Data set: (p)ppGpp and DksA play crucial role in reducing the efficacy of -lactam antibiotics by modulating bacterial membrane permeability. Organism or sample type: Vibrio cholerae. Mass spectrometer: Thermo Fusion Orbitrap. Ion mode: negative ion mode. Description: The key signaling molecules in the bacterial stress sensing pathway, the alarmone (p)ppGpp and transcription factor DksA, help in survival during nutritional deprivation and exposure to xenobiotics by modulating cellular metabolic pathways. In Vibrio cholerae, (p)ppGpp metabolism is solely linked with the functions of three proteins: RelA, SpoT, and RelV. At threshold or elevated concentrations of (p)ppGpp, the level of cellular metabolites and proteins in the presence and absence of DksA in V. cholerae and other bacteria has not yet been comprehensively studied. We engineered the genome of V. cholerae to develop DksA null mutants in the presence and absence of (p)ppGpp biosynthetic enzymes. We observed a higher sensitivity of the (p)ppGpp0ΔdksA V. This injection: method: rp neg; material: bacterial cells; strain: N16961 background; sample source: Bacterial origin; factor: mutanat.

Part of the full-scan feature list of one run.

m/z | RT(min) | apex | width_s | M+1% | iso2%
165.0192 | 7.08 | 3.2e4 | 12 | - | -
212.9793 | 7.08 | 1.1e4 | 103 | - | -
234.9119 | 7.08 | 4.4e3 | 50 | - | -
461.8815 | 7.08 | 3.5e3 | 25 | - | -
156.0301 | 7.08 | 3.3e3 | 14 | - | -
197.8522 | 7.11 | 5.7e3 | 66 | - | -
176.9603 | 7.11 | 5.3e3 | 87 | - | -
301.0119 | 7.11 | 4.2e3 | 12 | - | -
330.8708 | 7.11 | 3.4e3 | 19 | - | -
198.9363 | 7.11 | 2.7e3 | 12 | - | -
154.0145 | 7.14 | 1.6e4 | 30 | - | -
91.0116 | 7.14 | 1.2e4 | 35 | - | -
433.8369 | 7.14 | 5.0e3 | 18 | - | -
269.2124 | 7.14 | 4.1e3 | 18 | - | -
673.8756 | 7.14 | 3.9e3 | 28 | - | -
640.8400 | 7.14 | 3.3e3 | 12 | - | -
592.8370 | 7.14 | 3.2e3 | 21 | - | -
216.8771 | 7.14 | 2.9e3 | 43 | - | -
384.2506 | 7.16 | 2.5e4 | 7 | - | -
158.0822 | 7.16 | 1.6e4 | 39 | - | -
201.1133 | 7.16 | 5.3e3 | 32 | - | -
174.8288 | 7.16 | 4.2e3 | 37 | - | -
163.9287 | 7.16 | 3.3e3 | 14 | - | -
91.2349 | 7.19 | 8.4e3 | 18 | - | -
332.9221 | 7.19 | 8.3e3 | 170 | - | -
417.8998 | 7.19 | 5.3e3 | 138 | - | -
168.9893 | 7.22 | 2.7e4 | 96 | - | -
528.8433 | 7.22 | 4.0e3 | 12 | - | -
390.8808 | 7.22 | 3.2e3 | 11 | - | -
172.0978 | 7.25 | 1.9e4 | 9 | - | -
215.0926 | 7.25 | 4.7e3 | 25 | - | -
385.9391 | 7.25 | 4.3e3 | 19 | - | -
389.8923 | 7.25 | 3.3e3 | 18 | - | -
154.9741 | 7.28 | 2.6e4 | 140 | - | -
524.8491 | 7.28 | 3.4e3 | 16 | - | -
494.8361 | 7.28 | 3.0e3 | 18 | - | -
172.9579 | 7.31 | 7.3e3 | 101 | - | -
492.8990 | 7.31 | 5.0e3 | 21 | - | -
485.8871 | 7.31 | 4.6e3 | 62 | - | -
156.9296 | 7.31 | 4.1e3 | 23 | - | -
193.9519 | 7.31 | 4.0e3 | 12 | - | -
150.9987 | 7.31 | 4.0e3 | 39 | - | -
277.8769 | 7.31 | 4.0e3 | 32 | - | -
162.9398 | 7.31 | 3.9e3 | 25 | - | -
449.8555 | 7.31 | 3.3e3 | 14 | - | -
167.0349 | 7.34 | 1.0e4 | 11 | - | -
187.0612 | 7.34 | 8.2e3 | 11 | - | -
456.8617 | 7.34 | 4.4e3 | 50 | - | -
191.8551 | 7.34 | 3.3e3 | 16 | - | -
211.9146 | 7.34 | 3.2e3 | 14 | - | -
146.9829 | 7.37 | 6.3e3 | 51 | - | -
171.1026 | 7.37 | 6.0e3 | 106 | - | -
598.8542 | 7.37 | 5.8e3 | 119 | - | -
126.8808 | 7.37 | 4.0e3 | 18 | - | -
116.0351 | 7.40 | 3.3e4 | 151 | - | -
148.9701 | 7.40 | 2.1e4 | 294 | - | -
401.8526 | 7.40 | 4.7e3 | 167 | - | -
154.9924 | 7.40 | 4.1e3 | 16 | - | -
342.8967 | 7.40 | 3.4e3 | 14 | - | -
181.9765 | 7.40 | 2.8e3 | 11 | - | -
90.9931 | 7.43 | 2.2e4 | 11 | - | -
91.0140 | 7.43 | 1.7e4 | 23 | - | -
90.9954 | 7.43 | 7.8e3 | 25 | - | -
243.9471 | 7.43 | 6.1e3 | 50 | - | -
146.9437 | 7.43 | 5.3e3 | 14 | - | -
200.9196 | 7.43 | 3.9e3 | 9 | - | -
250.1450 | 7.43 | 3.8e3 | 11 | - | -
274.0159 | 7.43 | 3.2e3 | 18 | - | -
256.8933 | 7.43 | 3.0e3 | 12 | - | -
101.0242 | 7.46 | 3.2e4 | 105 | - | -
135.0311 | 7.46 | 5.1e3 | 57 | - | -
234.9837 | 7.46 | 4.6e3 | 12 | - | -
273.9959 | 7.46 | 4.1e3 | 23 | - | -
589.8427 | 7.46 | 4.0e3 | 23 | - | -
536.8843 | 7.46 | 3.9e3 | 21 | - | -
78.9588 | 7.46 | 3.4e3 | 28 | - | -
143.1076 | 7.46 | 3.4e3 | 11 | - | -
218.9634 | 7.49 | 5.4e3 | 16 | - | -
438.8741 | 7.49 | 5.1e3 | 83 | - | -
176.9603 | 7.49 | 4.3e3 | 37 | - | -
159.9818 | 7.49 | 4.3e3 | 14 | - | -
76.9878 | 7.49 | 3.8e3 | 19 | - | -
125.0243 | 7.49 | 3.2e3 | 11 | - | -
360.9743 | 7.49 | 3.2e3 | 16 | - | -
166.9243 | 7.52 | 1.1e4 | 206 | - | -
147.9700 | 7.52 | 5.2e3 | 32 | - | -
147.0298 | 7.52 | 5.1e3 | 35 | - | -
553.8746 | 7.52 | 4.0e3 | 19 | - | -
646.8567 | 7.52 | 3.3e3 | 9 | - | -
91.0144 | 7.55 | 1.4e4 | 19 | - | -
367.9185 | 7.55 | 4.8e3 | 62 | - | -
218.9343 | 7.55 | 4.5e3 | 16 | - | -
225.9267 | 7.58 | 1.0e4 | 99 | - | -
222.9503 | 7.58 | 4.6e3 | 43 | - | -
226.9093 | 7.58 | 4.3e3 | 34 | - | -
387.8768 | 7.58 | 4.2e3 | 23 | - | -
134.0471 | 7.61 | 3.1e4 | 106 | - | -
112.9990 | 7.61 | 1.3e4 | 96 | - | -
179.0349 | 7.61 | 1.2e4 | 19 | - | -
547.8567 | 7.61 | 5.7e3 | 74 | - | -
